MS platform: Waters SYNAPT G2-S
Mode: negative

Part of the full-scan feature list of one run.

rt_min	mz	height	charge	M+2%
1.42	476.093	7.1e2	-	-
1.42	444.200	6.5e2	-	-
1.42	445.189	6.0e2	-	-
1.42	1110.514	5.3e2	-	-
1.42	520.201	5.2e2	-	-
1.44	583.300	3.5e3	1	-
1.44	810.379	2.8e3	1	-
1.44	351.151	2.8e3	1	-
1.44	188.046	2.5e3	-	-
1.44	804.363	1.7e3	1	-
1.44	1048.544	1.7e3	-	-
1.44	651.287	1.6e3	1	-
1.44	963.455	1.3e3	1	-
1.44	316.108	1.1e3	-	-
1.44	1058.501	6.4e2	1	36
1.44	298.138	5.3e2	-	-
1.44	958.442	5.3e2	-	-
1.44	227.068	5.3e2	-	-
1.45	345.134	3.3e3	-	-
1.45	599.272	2.1e3	-	-
1.45	498.211	1.8e3	-	-
1.45	315.101	1.4e3	-	-
1.45	905.424	1.2e3	-	-
1.45	667.259	1.0e3	1	-
1.45	1116.532	8.3e2	1	-
1.45	878.365	6.7e2	-	-
1.45	647.276	6.7e2	-	-
1.45	327.154	6.7e2	-	-
1.45	445.201	4.9e2	-	-
1.45	753.350	4.7e2	1	-
1.45	1043.529	4.7e2	-	-
1.47	199.078	8.7e2	-	-
1.47	514.183	8.6e2	1	-
1.47	445.193	6.8e2	-	-
1.47	345.110	6.2e2	-	-
1.47	371.150	4.7e2	-	-
1.50	889.451	2.2e3	1	-
1.50	325.108	1.4e3	-	-
1.50	425.104	8.5e2	1	-
1.50	794.284	6.4e2	-	-
